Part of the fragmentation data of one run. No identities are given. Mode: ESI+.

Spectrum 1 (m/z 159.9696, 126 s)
#m/z|abundance
91.947|48
97.965|35
114.935|36
131.974|36
141.959|31
159.973|100

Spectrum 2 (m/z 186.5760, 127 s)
#m/z|abundance
123.083|62
131.023|49
134.058|47
141.029|45
141.104|41
142.029|66
153.001|40
165.921|63
166.062|100
175.068|72
183.066|44
184.052|46
184.073|50
185.026|55

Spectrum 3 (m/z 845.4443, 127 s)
#m/z|abundance
130.051|4
169.057|4
225.064|5
275.159|7
280.114|5
281.115|6
297.143|100
298.145|11
299.146|5
571.298|22
572.293|4
573.297|6
587.253|5
787.371|5

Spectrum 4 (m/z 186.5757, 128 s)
#m/z|abundance
111.082|50
114.094|47
116.001|37
118.957|45
127.979|35
129.067|39
140.079|39
165.054|63
166.060|100
169.065|42
169.101|34
174.009|42
175.066|56
178.071|47

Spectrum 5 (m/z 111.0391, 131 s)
#m/z|abundance
96.012|93
99.013|100

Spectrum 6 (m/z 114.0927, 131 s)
#m/z|abundance
82.531|39
111.539|46
114.091|100

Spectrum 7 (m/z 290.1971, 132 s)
#m/z|abundance
123.043|17
139.040|12
144.105|12
145.113|12
147.043|16
151.035|12
160.061|15
165.064|16
201.084|13
203.023|12
205.087|13
209.115|13
273.127|12
290.196|100

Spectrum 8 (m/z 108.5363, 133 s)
#m/z|abundance
86.002|19
98.013|100
101.025|20

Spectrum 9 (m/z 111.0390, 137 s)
#m/z|abundance
88.023|90
97.039|91
99.012|100

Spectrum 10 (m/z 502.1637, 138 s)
#m/z|abundance
91.039|47
116.082|57
137.065|62
185.086|48
320.139|55
346.279|71
369.129|62
371.120|53
378.966|67
383.192|48
413.276|48
428.055|58
459.238|68
502.160|100

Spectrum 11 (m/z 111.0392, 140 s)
#m/z|abundance
87.006|99
88.027|96
99.873|44
100.028|100
105.016|83
107.914|43

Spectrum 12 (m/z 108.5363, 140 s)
#m/z|abundance
87.002|64
95.013|82
97.029|100
97.076|26
98.976|31
99.021|50
104.030|68

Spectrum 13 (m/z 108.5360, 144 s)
#m/z|abundance
85.794|4
86.006|9
97.512|46
98.513|100
99.003|37
99.993|25

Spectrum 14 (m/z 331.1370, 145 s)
#m/z|abundance
105.026|40
137.055|31
145.121|40
149.059|100
150.059|37
156.105|36
179.003|32
234.148|32
251.162|32
285.183|32
303.187|37
310.815|36
316.200|34
331.141|31

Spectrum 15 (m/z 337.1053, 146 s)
#m/z|abundance
99.084|100
161.129|52
162.006|45
172.001|44
209.003|77
209.141|90
267.122|55
278.094|50
291.037|50
318.189|60
318.321|48
319.290|43
335.107|47
335.132|57

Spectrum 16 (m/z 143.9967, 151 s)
#m/z|abundance
84.971|89
110.006|81
115.092|100
121.968|89
143.994|89

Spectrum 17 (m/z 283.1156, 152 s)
#m/z|abundance
145.056|19
146.975|21
199.007|23
209.023|22
220.096|21
229.216|22
241.005|16
243.232|29
265.037|9
267.154|20
277.083|23
281.015|13
281.218|8
283.115|100

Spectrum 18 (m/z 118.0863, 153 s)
#m/z|abundance
107.516|14
118.086|100

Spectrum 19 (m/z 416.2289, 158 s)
#m/z|abundance
102.950|46
149.024|30
164.903|40
198.007|39
202.110|37
216.126|41
221.129|34
285.985|49
312.966|56
332.992|38
353.010|37
397.241|37
408.373|63
416.231|100

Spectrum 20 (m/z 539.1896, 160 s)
#m/z|abundance
101.055|34
160.081|30
175.036|51
255.067|36
283.275|30
297.180|25
321.902|35
331.054|30
379.283|31
443.048|30
453.901|25
479.150|29
514.990|39
539.190|100

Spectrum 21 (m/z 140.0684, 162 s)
#m/z|abundance
82.027|50
84.959|100
84.975|77
102.966|37
116.967|41
120.979|54

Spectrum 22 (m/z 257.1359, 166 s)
#m/z|abundance
81.066|29
89.060|44
99.078|32
109.028|35
129.056|32
133.091|34
151.069|37
193.905|30
211.092|31
227.222|38
239.155|66
239.225|30
245.211|49
257.139|100

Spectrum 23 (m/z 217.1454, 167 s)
#m/z|abundance
135.117|100
155.070|95
161.058|81
217.142|88

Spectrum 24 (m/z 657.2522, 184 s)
#m/z|abundance
85.984|14
96.043|20
126.057|40
154.102|20
228.105|47
230.114|16
249.083|16
270.121|16
273.107|29
316.124|37
417.169|15
477.186|100
477.289|16
478.190|38

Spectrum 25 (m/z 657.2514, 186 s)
#m/z|abundance
228.108|50
285.131|39
316.121|40
342.145|49
368.150|56
388.381|43
393.189|100
396.078|43
399.169|40
413.838|59
477.184|72
478.193|39
478.550|75
522.947|40

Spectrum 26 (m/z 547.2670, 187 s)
#m/z|abundance
131.969|45
145.092|46
195.186|53
197.127|53
207.145|50
232.933|47
238.828|80
239.105|42
269.101|50
285.131|100
304.129|54
451.478|42
496.302|53
545.204|57

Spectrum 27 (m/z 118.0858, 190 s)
#m/z|abundance
111.842|6
118.086|100

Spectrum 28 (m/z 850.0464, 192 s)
#m/z|abundance
133.031|42
167.068|29
225.115|35
228.906|33
233.082|34
271.153|35
341.087|29
357.947|30
476.101|30
493.095|58
523.974|40
557.175|30
739.736|32
808.001|100

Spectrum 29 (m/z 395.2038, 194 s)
#m/z|abundance
146.085|52
147.048|73
163.083|36
169.085|47
174.077|56
183.058|39
210.123|55
343.124|39
359.197|38
376.208|37
378.038|38
379.032|50
393.188|78
395.208|100

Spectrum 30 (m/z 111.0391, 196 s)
#m/z|abundance
74.974|31
88.022|51
94.072|36
98.511|100
99.534|79
102.388|47

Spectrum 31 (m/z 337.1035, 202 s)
#m/z|abundance
135.006|81
189.110|68
220.132|76
229.048|76
248.927|60
267.112|60
274.150|83
275.174|94
281.178|87
301.165|76
319.283|67
321.392|100
335.147|71
335.183|83

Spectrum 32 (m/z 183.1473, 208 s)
#m/z|abundance
115.977|29
130.969|21
132.946|41
141.959|100
142.098|26
156.136|30
159.972|77
160.976|28
165.092|30

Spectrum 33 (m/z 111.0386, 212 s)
#m/z|abundance
93.131|7
97.026|81
99.016|100

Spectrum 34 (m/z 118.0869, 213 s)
#m/z|abundance
96.636|8
118.086|100

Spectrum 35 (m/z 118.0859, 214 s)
#m/z|abundance
107.516|28
118.086|100

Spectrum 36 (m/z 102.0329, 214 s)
#m/z|abundance
84.960|47
88.022|100
97.024|43

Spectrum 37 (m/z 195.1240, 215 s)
#m/z|abundance
89.060|49
107.042|55
112.149|95
133.084|68
133.102|75
135.045|69
136.070|63
151.103|100
179.093|59
179.125|51

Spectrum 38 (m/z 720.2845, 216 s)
#m/z|abundance
181.049|100
193.053|28
220.102|32
285.119|27
287.126|37
291.101|27
293.126|31
331.156|49
332.151|30
343.096|53
344.096|29
430.110|28
457.180|28
522.992|29

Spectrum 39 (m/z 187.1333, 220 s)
#m/z|abundance
133.100|28
136.916|3
153.091|21
159.107|38
163.113|29
169.119|14
175.028|30
181.126|26
187.130|100

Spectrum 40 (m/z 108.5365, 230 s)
#m/z|abundance
86.565|5
89.509|40
90.948|20
97.509|46
98.511|100

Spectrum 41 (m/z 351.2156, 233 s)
#m/z|abundance
95.087|22
193.122|12
211.129|19
215.032|19
261.116|17
265.172|2
288.938|19
314.248|17
333.199|13
333.300|11
348.873|7
351.212|100

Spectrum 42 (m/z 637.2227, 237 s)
#m/z|abundance
134.088|55
164.924|32
189.050|37
223.275|34
285.099|32
304.923|38
309.064|40
322.166|38
335.055|43
405.253|37
419.169|38
634.411|37
635.383|57
637.220|100

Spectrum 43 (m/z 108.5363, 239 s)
#m/z|abundance
80.118|3
97.513|27
98.510|100
98.772|11
106.033|33

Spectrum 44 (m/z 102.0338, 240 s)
#m/z|abundance
79.017|51
88.022|100
97.012|45
97.027|50

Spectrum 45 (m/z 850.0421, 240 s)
#m/z|abundance
193.128|45
299.921|41
319.936|42
337.111|42
487.058|43
526.061|46
541.340|43
655.976|50
749.924|44
786.802|42
807.184|42
808.000|100
808.985|66
850.048|61

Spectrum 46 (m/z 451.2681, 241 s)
#m/z|abundance
111.082|50
114.092|36
162.024|39
189.091|41
211.167|35
258.089|34
311.881|40
323.177|47
399.885|46
416.248|34
425.210|39
431.252|51
449.280|44
451.273|100

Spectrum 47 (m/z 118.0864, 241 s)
#m/z|abundance
118.087|100
118.110|12

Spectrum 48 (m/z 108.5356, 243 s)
#m/z|abundance
97.517|57
98.511|100

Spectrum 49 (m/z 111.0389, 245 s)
#m/z|abundance
85.604|31
90.526|32
91.747|29
96.014|33
98.511|100
99.015|39
99.469|5
99.546|19
107.514|10
108.539|28
111.038|4

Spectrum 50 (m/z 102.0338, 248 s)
#m/z|abundance
84.967|41
88.023|100
97.027|80
100.034|42

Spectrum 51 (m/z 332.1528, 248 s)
#m/z|abundance
105.032|32
115.077|26
125.052|43
139.069|24
139.909|35
149.059|100
152.143|23
177.093|28
261.231|32
263.160|33
263.921|27
279.245|23
291.973|33
330.060|23

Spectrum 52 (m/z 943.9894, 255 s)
#m/z|abundance
189.080|31
193.136|33
236.087|37
256.979|32
378.900|33
423.081|38
442.998|32
489.179|33
555.173|38
570.837|34
635.062|36
819.982|33
861.275|33
943.985|100

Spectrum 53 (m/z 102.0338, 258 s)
#m/z|abundance
91.025|100
97.027|80

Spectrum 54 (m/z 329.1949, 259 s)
#m/z|abundance
147.075|59
149.059|59
161.099|54
161.137|49
165.097|53
173.097|49
197.118|49
211.095|53
223.174|61
251.190|50
269.190|100
275.200|61
295.206|55
315.179|56

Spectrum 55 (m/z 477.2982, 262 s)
#m/z|abundance
109.103|35
137.095|34
151.115|33
162.024|83
179.044|66
253.119|40
263.236|57
269.936|34
297.105|33
427.398|35
443.255|43
461.270|63
463.309|33
477.301|100

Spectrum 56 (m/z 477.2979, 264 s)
#m/z|abundance
99.082|54
116.028|59
140.156|50
162.023|75
179.050|77
245.183|85
245.224|52
251.146|50
279.233|96
297.245|57
363.160|50
413.115|51
475.286|100
477.293|72

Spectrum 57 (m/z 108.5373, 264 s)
#m/z|abundance
87.004|85
89.959|58
90.948|47
90.963|84
91.022|100

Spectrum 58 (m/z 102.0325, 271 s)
#m/z|abundance
79.016|46
88.022|100
97.029|64
97.859|5

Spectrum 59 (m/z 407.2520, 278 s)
#m/z|abundance
85.028|39
121.097|30
125.029|40
139.048|66
153.096|39
178.089|47
209.190|39
272.916|31
309.162|51
309.988|42
373.206|30
379.024|32
405.243|45
407.249|100

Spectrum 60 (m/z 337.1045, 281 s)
#m/z|abundance
87.043|100
140.065|97
146.061|66
173.134|61
209.996|52
220.949|59
237.941|67
269.075|54
269.146|87
276.951|59
286.096|69
293.858|84
302.249|89
335.187|98

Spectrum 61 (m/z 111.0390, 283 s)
#m/z|abundance
99.009|100
100.100|71

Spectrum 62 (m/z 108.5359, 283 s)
#m/z|abundance
89.966|26
97.513|23
98.512|100

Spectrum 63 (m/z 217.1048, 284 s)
#m/z|abundance
198.093|43
200.031|26
201.113|29
217.102|100

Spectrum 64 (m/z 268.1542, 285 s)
#m/z|abundance
111.130|57
123.116|58
125.092|39
169.122|46
183.171|48
197.043|5
197.096|48
233.142|34
242.975|5
252.183|54
257.936|42
268.158|100

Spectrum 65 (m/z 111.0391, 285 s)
#m/z|abundance
87.002|83
97.030|97
99.012|100
100.038|74
105.014|93

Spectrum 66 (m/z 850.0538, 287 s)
#m/z|abundance
191.078|50
223.049|60
226.967|51
227.933|45
320.879|41
324.189|42
346.205|34
374.125|37
423.183|46
467.168|41
507.184|46
596.312|35
660.250|43
808.009|100

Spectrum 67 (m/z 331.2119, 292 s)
#m/z|abundance
125.097|54
135.082|44
143.109|44
149.059|100
169.999|51
171.113|37
172.102|41
189.113|75
254.249|44
260.118|37
271.198|35
279.208|40
284.149|42
313.206|99

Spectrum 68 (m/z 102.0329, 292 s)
#m/z|abundance
79.017|100
84.956|59
88.020|67

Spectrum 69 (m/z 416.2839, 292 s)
#m/z|abundance
94.031|100
189.239|46
207.133|40
212.147|56
227.060|51
243.096|42
260.163|41
302.228|40
322.255|40
323.270|44
339.282|44
340.272|53
361.245|49
414.307|41

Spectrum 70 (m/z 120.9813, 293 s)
#m/z|abundance
84.958|90
93.074|100
120.984|86

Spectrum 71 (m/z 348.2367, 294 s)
#m/z|abundance
90.982|45
97.113|35
113.098|34
125.098|41
180.114|35
189.111|79
211.167|38
211.852|35
234.087|42
287.203|100
288.204|40
311.224|53
312.193|35
313.196|66

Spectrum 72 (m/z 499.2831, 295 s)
#m/z|abundance
109.026|51
113.060|60
133.100|48
155.105|46
171.115|51
175.157|49
176.071|75
191.144|58
245.196|69
401.177|52
442.860|46
481.272|45
497.227|44
499.276|100

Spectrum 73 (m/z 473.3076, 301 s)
#m/z|abundance
172.063|88
181.081|69
249.153|98
305.173|69
317.137|100
357.203|71
363.152|77
372.792|91
375.946|85
389.165|72
395.137|71
398.273|72
409.088|77
471.173|97

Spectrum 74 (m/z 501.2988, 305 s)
#m/z|abundance
97.064|12
116.018|21
121.100|13
162.018|21
163.022|12
257.250|12
259.202|15
305.250|30
373.133|15
380.197|14
380.259|12
482.319|11
484.276|22
501.298|100

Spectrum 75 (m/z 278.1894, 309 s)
#m/z|abundance
82.946|65
91.056|82
117.069|76
128.073|8
140.901|61
149.024|73
186.921|56
191.094|66
201.951|83
205.099|54
218.104|79
218.897|68
233.191|100
234.982|8

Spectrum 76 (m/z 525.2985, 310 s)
#m/z|abundance
127.020|38
130.049|35
139.073|33
173.134|32
187.158|31
199.122|47
225.094|33
233.148|35
255.207|48
384.239|33
385.199|32
404.250|35
492.359|37
525.298|100

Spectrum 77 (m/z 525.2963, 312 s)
#m/z|abundance
136.063|32
177.085|37
268.957|31
273.222|33
284.150|31
291.193|28
334.183|34
350.903|33
410.972|34
435.134|31
453.186|33
492.328|42
523.329|33
525.298|100

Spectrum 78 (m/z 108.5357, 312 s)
#m/z|abundance
98.509|100
98.529|49
99.514|62

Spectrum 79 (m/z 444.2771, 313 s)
#m/z|abundance
95.083|18
174.132|20
175.114|21
177.167|25
187.182|18
189.159|16
257.227|17
295.213|22
305.249|19
308.167|16
355.231|38
426.297|17
429.018|17
444.277|100

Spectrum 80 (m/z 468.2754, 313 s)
#m/z|abundance
145.104|40
203.108|42
221.183|39
248.782|44
269.182|43
345.203|48
355.270|43
381.276|39
383.955|42
390.051|45
397.297|45
447.305|46
466.265|50
468.273|100

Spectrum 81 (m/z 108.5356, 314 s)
#m/z|abundance
80.946|68
87.002|100
91.875|8
95.009|91
101.097|56

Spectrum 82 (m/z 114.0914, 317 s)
#m/z|abundance
114.091|100

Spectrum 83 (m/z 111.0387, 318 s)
#m/z|abundance
87.002|62
88.022|54
97.029|100
99.011|14
99.961|59
100.031|56
101.141|22
109.032|49

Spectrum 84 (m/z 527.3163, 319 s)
#m/z|abundance
95.086|52
99.082|50
102.003|43
107.086|45
121.106|46
127.022|40
318.172|41
320.161|41
373.268|52
448.783|43
464.281|40
509.322|64
518.991|48
527.315|100

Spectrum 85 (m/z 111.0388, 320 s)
#m/z|abundance
87.006|85
88.022|68
97.029|100
99.012|68

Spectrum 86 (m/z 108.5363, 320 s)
#m/z|abundance
97.517|55
98.017|40
98.514|100
99.532|36

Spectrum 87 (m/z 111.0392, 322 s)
#m/z|abundance
95.058|100
99.913|52

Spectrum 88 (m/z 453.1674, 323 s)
#m/z|abundance
118.850|35
140.062|35
145.121|37
190.096|48
235.132|31
238.171|33
357.033|43
376.162|34
401.238|29
412.254|29
412.820|40
437.143|40
451.115|37
453.164|100

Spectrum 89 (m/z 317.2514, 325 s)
#m/z|abundance
172.121|62
173.124|56
197.129|37
203.057|55
231.038|42
239.231|54
250.938|43
252.269|41
276.848|53
281.235|47
282.281|100
298.312|36
300.293|38
301.291|49

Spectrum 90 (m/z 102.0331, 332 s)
#m/z|abundance
79.017|51
88.022|100
100.030|55

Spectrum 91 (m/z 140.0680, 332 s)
#m/z|abundance
84.957|79
96.080|35
102.970|59
102.989|29
116.964|39
120.982|37
140.069|100

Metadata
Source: Homo sapiens
Instrument: maXis
Clinical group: healthy
Method: C18 positive ESI, maXis Q-TOF
Time: week 9
Treatment: personal products resumed
Material: skin swab, Armpit
Title: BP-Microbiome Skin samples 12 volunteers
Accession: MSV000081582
